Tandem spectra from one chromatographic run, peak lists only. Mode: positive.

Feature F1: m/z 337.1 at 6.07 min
mass | RA
144.0 | 11
149.9 | 9
150.1 | 6
199.0 | 6
213.1 | 7
214.9 | 8
277.2 | 8
277.9 | 7
295.2 | 11
303.2 | 7
331.2 | 7
335.2 | 8
337.1 | 100
337.2 | 13

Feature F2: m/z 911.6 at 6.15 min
mass | RA
123.1 | 8
281.1 | 8
317.1 | 8
342.7 | 10
377.1 | 10
513.8 | 7
527.8 | 10
599.3 | 9
769.3 | 7
776.0 | 8
777.4 | 10
911.5 | 10
911.6 | 100
911.7 | 8

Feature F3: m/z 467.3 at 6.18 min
mass | RA
85.8 | 9
100.0 | 8
115.1 | 7
162.9 | 7
163.0 | 7
227.0 | 9
265.0 | 8
293.2 | 8
307.8 | 8
349.2 | 12
415.3 | 7
422.8 | 6
445.5 | 10
467.3 | 100

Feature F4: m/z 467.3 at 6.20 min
mass | RA
80.9 | 5
100.0 | 6
215.1 | 5
235.2 | 6
320.8 | 6
350.9 | 7
358.9 | 7
385.9 | 6
397.2 | 6
398.9 | 9
420.7 | 6
433.0 | 6
467.2 | 7
467.3 | 100

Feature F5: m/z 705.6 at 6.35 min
mass | RA
83.1 | 8
178.0 | 7
184.1 | 100
218.1 | 6
286.9 | 11
335.3 | 7
558.9 | 6
565.0 | 9
566.6 | 10
567.6 | 7
644.0 | 9
645.0 | 8
703.6 | 18
705.6 | 7

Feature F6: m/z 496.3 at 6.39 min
mass | RA
117.1 | 8
215.7 | 19
229.9 | 9
235.0 | 9
313.3 | 18
353.3 | 16
357.1 | 9
409.2 | 9
412.4 | 12
431.0 | 10
455.2 | 10
477.0 | 9
486.0 | 12
496.3 | 100

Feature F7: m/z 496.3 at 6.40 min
mass | RA
133.0 | 4
192.0 | 4
204.1 | 5
207.1 | 5
333.9 | 4
411.0 | 5
420.2 | 7
430.9 | 4
439.2 | 5
446.8 | 4
459.0 | 5
489.9 | 4
494.3 | 9
496.3 | 100

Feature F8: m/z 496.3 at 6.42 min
mass | RA
145.0 | 5
232.1 | 6
234.6 | 5
277.2 | 5
294.9 | 4
297.0 | 4
313.3 | 8
348.9 | 4
415.2 | 4
451.0 | 4
461.5 | 5
491.0 | 5
493.8 | 7
496.3 | 100

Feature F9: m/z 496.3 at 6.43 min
mass | RA
102.1 | 7
116.0 | 6
117.1 | 9
171.0 | 6
306.9 | 6
313.3 | 9
347.0 | 8
402.8 | 7
434.0 | 7
439.6 | 6
461.2 | 7
493.8 | 6
496.2 | 7
496.3 | 100

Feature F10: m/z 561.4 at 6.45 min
mass | RA
181.0 | 9
185.1 | 8
205.0 | 7
264.1 | 9
285.5 | 9
357.4 | 8
404.9 | 8
442.5 | 9
472.3 | 9
477.2 | 9
514.2 | 14
521.0 | 9
533.0 | 8
561.4 | 100

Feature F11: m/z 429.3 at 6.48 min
mass | RA
263.1 | 7
294.0 | 8
327.0 | 7
337.5 | 8
344.9 | 9
360.9 | 6
369.2 | 6
369.4 | 7
374.9 | 9
401.2 | 6
406.3 | 6
409.9 | 8
427.2 | 7
429.3 | 100

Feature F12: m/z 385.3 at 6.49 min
mass | RA
124.1 | 6
199.0 | 6
217.1 | 7
238.0 | 6
248.3 | 5
260.1 | 6
260.2 | 7
272.9 | 9
303.2 | 7
373.2 | 7
383.3 | 7
385.2 | 6
385.3 | 100
385.4 | 10

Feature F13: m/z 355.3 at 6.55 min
mass | RA
99.1 | 8
235.0 | 11
235.2 | 8
247.2 | 10
250.9 | 10
273.5 | 9
308.0 | 10
331.3 | 13
332.9 | 10
355.0 | 11
355.2 | 12
355.3 | 100
355.3 | 15
355.6 | 10

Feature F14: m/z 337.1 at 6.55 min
mass | RA
108.0 | 8
119.0 | 5
221.1 | 7
228.9 | 8
245.0 | 6
254.9 | 11
268.9 | 6
297.2 | 9
300.6 | 9
303.3 | 7
335.2 | 7
336.9 | 6
337.0 | 10
337.1 | 100

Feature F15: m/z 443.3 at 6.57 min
mass | RA
129.0 | 8
175.0 | 6
181.0 | 8
214.9 | 7
258.9 | 10
290.9 | 9
296.0 | 8
335.0 | 7
342.9 | 7
378.0 | 7
399.0 | 14
408.0 | 6
443.2 | 7
443.3 | 100

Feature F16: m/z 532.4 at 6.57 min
mass | RA
111.1 | 27
121.1 | 35
242.9 | 22
303.1 | 31
306.9 | 32
339.2 | 22
367.1 | 21
403.0 | 22
449.8 | 45
457.7 | 33
473.0 | 28
489.9 | 24
498.7 | 24
532.4 | 100

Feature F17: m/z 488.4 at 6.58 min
mass | RA
116.9 | 9
209.0 | 16
240.9 | 10
242.0 | 18
309.2 | 9
313.3 | 11
314.3 | 14
354.8 | 10
367.4 | 18
389.3 | 10
404.1 | 10
457.1 | 12
488.3 | 9
488.4 | 100

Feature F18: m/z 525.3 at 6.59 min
mass | RA
83.1 | 11
88.0 | 31
99.0 | 12
106.1 | 44
173.0 | 20
175.1 | 11
339.3 | 30
341.3 | 100
342.3 | 49
387.8 | 14
421.3 | 29
425.3 | 11
508.3 | 12
525.4 | 60

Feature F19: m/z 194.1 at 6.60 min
mass | RA
96.0 | 11
135.0 | 30
175.0 | 7
194.1 | 8
194.1 | 100

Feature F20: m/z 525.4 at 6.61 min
mass | RA
106.0 | 47
117.1 | 19
133.1 | 12
341.3 | 79
342.3 | 28
354.3 | 14
356.0 | 12
421.3 | 12
470.5 | 11
471.0 | 10
506.2 | 12
509.3 | 12
523.1 | 11
525.4 | 100

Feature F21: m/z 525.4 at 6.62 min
mass | RA
88.0 | 12
106.0 | 20
117.1 | 8
140.1 | 7
186.1 | 8
231.1 | 9
273.0 | 11
280.1 | 7
308.3 | 8
341.3 | 46
342.3 | 12
421.3 | 10
508.3 | 9
525.4 | 100

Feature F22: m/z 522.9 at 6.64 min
mass | RA
88.0 | 32
117.1 | 25
177.1 | 30
215.1 | 28
244.2 | 31
251.0 | 32
339.3 | 48
341.3 | 100
418.2 | 35
431.5 | 28
442.0 | 24
443.0 | 26
480.5 | 42
520.3 | 51

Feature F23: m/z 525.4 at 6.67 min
mass | RA
106.1 | 15
129.0 | 10
155.1 | 9
173.0 | 9
184.5 | 11
193.0 | 10
222.9 | 9
341.3 | 31
360.1 | 11
410.8 | 9
421.3 | 11
525.1 | 9
525.3 | 10
525.4 | 100

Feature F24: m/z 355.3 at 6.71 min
mass | RA
98.1 | 9
137.1 | 9
149.1 | 9
154.9 | 9
220.9 | 8
230.1 | 8
263.1 | 8
309.1 | 10
313.2 | 8
319.3 | 12
334.0 | 9
336.0 | 10
346.3 | 9
355.3 | 100

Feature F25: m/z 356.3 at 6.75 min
mass | RA
77.0 | 16
97.1 | 15
100.1 | 14
117.1 | 20
127.2 | 16
128.9 | 17
131.1 | 24
194.9 | 16
282.1 | 18
330.1 | 15
331.3 | 42
349.3 | 18
356.3 | 100
356.4 | 22

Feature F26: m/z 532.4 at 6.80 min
mass | RA
89.0 | 49
115.1 | 49
117.1 | 75
156.0 | 40
175.1 | 82
195.1 | 43
204.2 | 42
279.2 | 55
313.3 | 37
392.3 | 54
495.1 | 51
524.0 | 48
529.3 | 65
532.4 | 100

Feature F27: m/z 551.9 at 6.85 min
mass | RA
80.9 | 68
100.0 | 68
109.1 | 71
197.1 | 53
244.2 | 55
276.0 | 68
296.3 | 55
362.2 | 100
369.3 | 53
383.0 | 55
449.3 | 53
467.2 | 55
548.4 | 55
551.9 | 100

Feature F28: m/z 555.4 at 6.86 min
mass | RA
143.7 | 30
291.8 | 27
295.0 | 30
310.2 | 26
406.9 | 29
447.3 | 27
468.2 | 34
481.1 | 36
481.5 | 26
521.4 | 36
551.9 | 29
553.8 | 36
555.0 | 34
555.4 | 100

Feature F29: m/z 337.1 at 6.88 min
mass | RA
125.1 | 5
135.1 | 10
136.0 | 6
157.0 | 7
173.0 | 7
176.0 | 8
179.1 | 6
296.3 | 6
332.2 | 8
337.1 | 100
337.2 | 7
337.2 | 5

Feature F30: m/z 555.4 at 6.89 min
mass | RA
140.1 | 53
214.9 | 35
291.2 | 42
325.1 | 48
332.0 | 58
337.0 | 35
392.1 | 60
429.3 | 39
446.9 | 35
501.3 | 35
514.0 | 53
535.7 | 68
547.6 | 42
555.4 | 100

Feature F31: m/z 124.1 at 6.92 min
mass | RA
83.1 | 7
85.0 | 6
97.0 | 8
101.9 | 5
117.0 | 6
124.1 | 100

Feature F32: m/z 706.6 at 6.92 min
mass | RA
125.0 | 6
184.1 | 100
185.1 | 5
566.6 | 7
567.6 | 7
697.1 | 5
703.6 | 10
704.6 | 10
706.5 | 7
706.6 | 7

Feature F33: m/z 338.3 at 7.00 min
mass | RA
80.9 | 15
83.1 | 32
98.1 | 18
121.1 | 14
160.9 | 15
210.2 | 15
226.0 | 14
288.8 | 20
292.1 | 16
321.3 | 14
336.2 | 14
338.1 | 68
338.2 | 14
338.3 | 100

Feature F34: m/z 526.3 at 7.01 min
mass | RA
106.1 | 24
184.1 | 24
244.9 | 10
341.3 | 100
342.3 | 13
346.9 | 14
354.3 | 9
369.8 | 14
421.3 | 20
473.0 | 10
509.3 | 12
518.9 | 10
524.4 | 26
526.3 | 15

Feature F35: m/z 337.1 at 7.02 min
mass | RA
86.1 | 5
97.0 | 7
125.1 | 8
142.3 | 10
147.0 | 6
191.0 | 7
251.0 | 10
259.9 | 6
277.0 | 6
303.3 | 5
321.3 | 13
335.1 | 5
335.2 | 6
337.1 | 100

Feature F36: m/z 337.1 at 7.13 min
mass | RA
80.9 | 8
179.0 | 6
196.9 | 6
237.9 | 11
283.6 | 10
290.9 | 8
299.1 | 6
320.0 | 6
335.3 | 7
336.9 | 5
337.1 | 100
337.2 | 5

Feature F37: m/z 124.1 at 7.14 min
mass | RA
83.1 | 8
114.0 | 5
124.1 | 8
124.1 | 100

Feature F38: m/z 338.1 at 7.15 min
mass | RA
84.1 | 30
178.9 | 39
255.0 | 19
279.1 | 23
332.4 | 59
338.1 | 100
338.2 | 24

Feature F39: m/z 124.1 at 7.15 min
mass | RA
85.8 | 8
113.0 | 10
114.0 | 7
117.0 | 7
124.1 | 6
124.1 | 100

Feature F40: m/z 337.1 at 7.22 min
mass | RA
80.9 | 8
184.1 | 9
190.8 | 9
221.9 | 8
242.1 | 9
271.0 | 6
281.9 | 6
308.9 | 7
310.0 | 13
311.1 | 7
315.7 | 7
329.0 | 14
335.3 | 8
337.1 | 100

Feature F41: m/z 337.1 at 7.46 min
mass | RA
85.1 | 5
151.1 | 4
286.8 | 4
293.3 | 4
301.9 | 6
313.0 | 5
315.2 | 4
331.2 | 4
331.2 | 11
333.2 | 5
336.9 | 9
337.1 | 4
337.1 | 100
337.2 | 6

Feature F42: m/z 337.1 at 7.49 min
mass | RA
80.9 | 5
164.9 | 6
221.9 | 5
233.2 | 5
242.9 | 5
295.1 | 4
308.1 | 5
313.2 | 6
331.2 | 5
333.6 | 5
335.2 | 10
336.8 | 11
337.1 | 8
337.1 | 100

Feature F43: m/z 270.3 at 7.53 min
mass | RA
85.1 | 11
97.1 | 5
247.9 | 5
254.1 | 3
266.7 | 3
270.2 | 4
270.3 | 100
270.6 | 5

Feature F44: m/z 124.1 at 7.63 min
mass | RA
83.1 | 6
84.1 | 4
117.0 | 16
120.0 | 4
124.1 | 100

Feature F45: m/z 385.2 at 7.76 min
mass | RA
83.1 | 7
109.1 | 9
121.0 | 6
144.0 | 8
239.9 | 7
266.8 | 7
295.1 | 9
338.3 | 8
338.4 | 9
343.2 | 8
367.3 | 7
370.9 | 10
383.3 | 14
385.2 | 100

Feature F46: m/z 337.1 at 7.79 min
mass | RA
184.9 | 5
187.1 | 12
217.1 | 11
254.9 | 6
299.2 | 9
308.9 | 7
335.2 | 15
335.3 | 5
337.1 | 100
337.3 | 6

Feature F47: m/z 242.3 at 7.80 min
mass | RA
82.9 | 8
91.0 | 7
136.1 | 9
158.9 | 11
175.0 | 6
184.9 | 6
187.9 | 9
217.2 | 12
228.9 | 5
242.2 | 9
242.3 | 100

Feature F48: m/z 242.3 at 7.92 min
mass | RA
85.1 | 5
91.0 | 7
158.0 | 5
178.7 | 6
184.9 | 4
185.9 | 5
198.0 | 4
200.1 | 4
225.1 | 7
242.1 | 6
242.2 | 11
242.3 | 100
242.4 | 4
242.5 | 5

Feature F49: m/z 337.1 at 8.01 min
mass | RA
80.9 | 4
91.0 | 4
165.2 | 4
178.9 | 3
191.1 | 3
265.1 | 5
275.9 | 4
281.2 | 4
295.1 | 4
308.9 | 5
326.9 | 4
335.2 | 4
337.1 | 10
337.1 | 100

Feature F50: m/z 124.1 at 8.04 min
mass | RA
75.0 | 4
84.0 | 4
84.9 | 2
103.0 | 2
110.8 | 3
117.0 | 3
124.0 | 6
124.1 | 100

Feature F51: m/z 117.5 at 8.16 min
mass | RA
117.0 | 100
117.1 | 20
118.0 | 40
118.0 | 24

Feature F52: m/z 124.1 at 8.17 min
mass | RA
82.1 | 2
83.1 | 3
84.0 | 2
103.0 | 2
104.8 | 1
107.0 | 2
112.9 | 2
116.0 | 1
124.0 | 2
124.0 | 1
124.1 | 100
124.2 | 3

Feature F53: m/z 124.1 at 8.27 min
mass | RA
84.0 | 2
116.0 | 3
117.0 | 2
124.0 | 4
124.0 | 2
124.1 | 100

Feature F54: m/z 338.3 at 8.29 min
mass | RA
81.1 | 13
83.1 | 21
97.1 | 20
109.1 | 11
121.1 | 21
167.2 | 15
193.1 | 9
242.9 | 10
296.3 | 10
321.3 | 23
322.3 | 10
336.3 | 10
338.1 | 39
338.3 | 100

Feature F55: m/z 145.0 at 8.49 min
mass | RA
122.0 | 100
124.0 | 9
129.0 | 4
132.0 | 14
145.0 | 12

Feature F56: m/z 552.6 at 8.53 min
mass | RA
108.0 | 6
125.1 | 7
150.9 | 6
219.0 | 6
282.3 | 10
298.3 | 11
447.7 | 8
550.5 | 9
550.6 | 100
550.7 | 8
551.0 | 7
552.3 | 6
552.4 | 7
552.6 | 9

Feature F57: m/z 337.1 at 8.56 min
mass | RA
95.1 | 4
158.1 | 8
179.2 | 4
279.2 | 5
280.1 | 4
296.3 | 5
309.9 | 4
324.8 | 4
335.2 | 3
336.9 | 6
337.1 | 4
337.1 | 100

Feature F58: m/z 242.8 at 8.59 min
mass | RA
144.1 | 70
184.9 | 80
188.6 | 100
233.9 | 80
243.1 | 83
243.2 | 70

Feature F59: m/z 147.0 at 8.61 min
mass | RA
80.9 | 5
104.0 | 6
124.0 | 100
125.0 | 4
133.9 | 5
134.0 | 7
141.0 | 7
147.0 | 30
147.1 | 5

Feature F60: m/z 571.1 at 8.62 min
mass | RA
125.5 | 10
190.9 | 10
201.0 | 13
216.9 | 12
282.3 | 15
300.3 | 12
401.9 | 9
402.7 | 12
462.7 | 8
568.6 | 19
569.5 | 12
570.7 | 100
571.1 | 48
571.4 | 36

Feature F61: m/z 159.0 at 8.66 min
mass | RA
91.0 | 100
102.1 | 8
136.0 | 8
159.1 | 8

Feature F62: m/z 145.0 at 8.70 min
mass | RA
122.0 | 100
132.0 | 11
145.0 | 23

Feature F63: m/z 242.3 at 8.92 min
mass | RA
85.1 | 9
108.0 | 5
184.9 | 11
196.0 | 3
212.1 | 4
242.3 | 100

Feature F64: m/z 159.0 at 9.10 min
mass | RA
90.0 | 6
90.7 | 5
91.0 | 100
91.4 | 5
94.9 | 5
109.0 | 10
118.0 | 11
153.7 | 9
159.1 | 5
159.2 | 5

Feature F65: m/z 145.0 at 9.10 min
mass | RA
122.0 | 100
124.0 | 7
132.0 | 16
145.0 | 32

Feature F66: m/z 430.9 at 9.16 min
mass | RA
91.0 | 7
91.0 | 27
184.9 | 17
224.2 | 7
227.0 | 100
240.2 | 8
255.1 | 6
297.1 | 9
359.8 | 7
377.3 | 7
428.2 | 8
428.3 | 7
429.3 | 16
431.0 | 8

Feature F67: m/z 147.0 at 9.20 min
mass | RA
122.0 | 4
123.0 | 11
124.0 | 100
125.0 | 5
134.0 | 8
147.0 | 23
147.0 | 4

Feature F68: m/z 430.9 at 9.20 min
mass | RA
91.0 | 50
139.1 | 8
140.1 | 7
159.0 | 37
227.0 | 100
242.8 | 9
294.9 | 7
297.9 | 8
300.8 | 9
320.9 | 9
334.1 | 7
365.0 | 9
429.3 | 11
429.3 | 16

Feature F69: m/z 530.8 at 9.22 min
mass | RA
91.0 | 12
108.7 | 11
159.0 | 11
168.0 | 6
184.9 | 7
190.9 | 18
191.9 | 13
192.9 | 5
201.0 | 7
210.9 | 6
227.0 | 100
242.8 | 5
364.5 | 6
465.2 | 6

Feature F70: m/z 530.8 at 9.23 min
mass | RA
80.9 | 10
121.0 | 5
159.0 | 30
190.9 | 26
191.9 | 9
192.9 | 11
194.9 | 5
226.9 | 5
227.0 | 100
233.1 | 5
281.8 | 5
296.9 | 6
394.9 | 5
420.9 | 7

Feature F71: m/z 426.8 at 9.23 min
mass | RA
91.0 | 100
184.9 | 18
190.9 | 7
191.0 | 9
208.9 | 10
226.0 | 9
244.8 | 8
258.9 | 15
284.8 | 8
285.8 | 13
355.8 | 7
359.0 | 9
388.0 | 10
425.3 | 9

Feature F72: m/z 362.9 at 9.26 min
mass | RA
91.0 | 24
159.0 | 57
159.2 | 8
226.1 | 8
227.0 | 100
269.3 | 8
279.0 | 7
295.1 | 9
306.7 | 7
319.0 | 6
361.2 | 21
361.2 | 7
361.3 | 8
363.2 | 13

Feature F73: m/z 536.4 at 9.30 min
mass | RA
159.0 | 15
159.1 | 13
173.1 | 15
181.1 | 12
184.9 | 17
196.1 | 12
244.2 | 12
267.2 | 15
282.2 | 15
282.3 | 29
352.8 | 17
429.4 | 19
444.4 | 32
536.4 | 100

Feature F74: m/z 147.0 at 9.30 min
mass | RA
103.3 | 4
123.0 | 6
124.0 | 100
125.0 | 5
134.0 | 21
142.0 | 4
147.0 | 14
147.1 | 5

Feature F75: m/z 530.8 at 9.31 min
mass | RA
91.0 | 26
119.0 | 9
148.0 | 9
159.0 | 48
170.0 | 12
191.9 | 15
201.0 | 13
227.0 | 100
231.0 | 9
257.0 | 11
319.1 | 9
366.9 | 9
420.8 | 12
420.8 | 11

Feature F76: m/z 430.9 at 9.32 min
mass | RA
91.0 | 33
159.0 | 17
176.8 | 8
184.9 | 7
196.8 | 7
227.0 | 100
227.0 | 8
265.0 | 7
315.2 | 10
320.9 | 12
362.9 | 10
391.1 | 8
428.2 | 7
429.3 | 15

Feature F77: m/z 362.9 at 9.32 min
mass | RA
91.0 | 58
159.0 | 64
161.0 | 7
177.1 | 6
182.9 | 6
216.8 | 8
227.0 | 100
258.8 | 5
271.1 | 10
317.1 | 6
322.2 | 5
361.2 | 6
363.1 | 5
363.2 | 6

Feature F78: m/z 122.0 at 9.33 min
mass | RA
98.9 | 10
122.0 | 100
122.1 | 37

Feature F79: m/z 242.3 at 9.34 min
mass | RA
85.1 | 15
108.0 | 11
111.7 | 6
156.2 | 5
160.1 | 5
184.1 | 5
184.9 | 7
202.1 | 5
228.9 | 7
242.1 | 6
242.3 | 100

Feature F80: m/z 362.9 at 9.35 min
mass | RA
79.5 | 9
91.0 | 100
104.9 | 9
145.8 | 7
159.0 | 50
183.9 | 9
185.0 | 8
216.6 | 7
224.9 | 7
227.0 | 82
322.3 | 7
361.1 | 21
361.2 | 10
361.3 | 7

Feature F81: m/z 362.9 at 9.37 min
mass | RA
91.0 | 100
109.0 | 8
159.0 | 39
169.1 | 6
184.9 | 9
227.0 | 64
237.0 | 4
277.0 | 5
345.0 | 7
361.2 | 5
363.2 | 5

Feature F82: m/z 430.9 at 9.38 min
mass | RA
91.0 | 36
158.9 | 5
159.0 | 26
226.8 | 7
227.0 | 100
265.1 | 4
298.0 | 4
310.9 | 5
419.2 | 6
428.3 | 9
429.3 | 8
431.3 | 5

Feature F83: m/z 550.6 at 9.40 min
mass | RA
108.0 | 3
159.0 | 5
208.9 | 2
216.9 | 15
227.0 | 6
243.9 | 3
298.3 | 5
345.3 | 3
345.8 | 3
404.9 | 3
508.0 | 2
550.4 | 3
550.6 | 4
550.6 | 100

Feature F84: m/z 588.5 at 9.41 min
mass | RA
159.0 | 31
184.9 | 31
216.9 | 94
239.1 | 18
252.9 | 22
302.8 | 17
311.3 | 17
320.9 | 22
343.2 | 25
352.8 | 19
352.9 | 46
482.8 | 17
588.5 | 77
588.5 | 100

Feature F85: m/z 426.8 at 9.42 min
mass | RA
91.0 | 100
159.0 | 8
184.9 | 15
185.9 | 6
190.9 | 26
191.9 | 6
194.0 | 6
208.9 | 20
227.0 | 22
258.9 | 11
265.5 | 9
284.8 | 7
310.8 | 7
312.8 | 7

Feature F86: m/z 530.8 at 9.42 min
mass | RA
91.0 | 30
159.0 | 24
161.0 | 11
184.9 | 6
190.9 | 6
192.9 | 5
205.0 | 4
223.1 | 5
227.0 | 100
229.0 | 7
294.9 | 6
323.0 | 6
484.8 | 5
491.0 | 5

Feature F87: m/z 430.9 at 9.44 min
mass | RA
91.0 | 29
105.4 | 6
108.0 | 5
159.0 | 31
176.0 | 6
184.9 | 13
190.9 | 5
227.0 | 100
294.0 | 6
297.3 | 5
306.0 | 7
386.9 | 6
429.3 | 12
431.2 | 6

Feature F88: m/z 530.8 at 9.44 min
mass | RA
91.0 | 25
159.0 | 36
173.0 | 4
190.9 | 6
192.9 | 5
207.0 | 4
227.0 | 100
228.0 | 5
229.0 | 4
271.0 | 5
283.3 | 4
294.9 | 4
360.9 | 5
487.7 | 5

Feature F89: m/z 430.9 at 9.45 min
mass | RA
91.0 | 12
159.0 | 16
226.9 | 5
227.0 | 100
228.0 | 8
362.9 | 7
428.3 | 5

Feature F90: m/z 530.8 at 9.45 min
mass | RA
91.0 | 20
159.0 | 36
192.9 | 6
227.0 | 100
228.0 | 4
319.0 | 5
329.1 | 4
334.8 | 4
346.8 | 7
363.0 | 6
530.5 | 5

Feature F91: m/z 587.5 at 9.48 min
mass | RA
216.9 | 15
227.0 | 8
282.2 | 6
284.9 | 8
311.3 | 7
352.8 | 15
352.9 | 23
353.9 | 7
420.9 | 11
584.1 | 16
584.4 | 10
584.7 | 11
587.5 | 100
587.5 | 84

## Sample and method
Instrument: impact
Run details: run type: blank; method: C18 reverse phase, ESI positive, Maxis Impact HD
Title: Malawi Legume Study
Tags: Stool, metabolomics
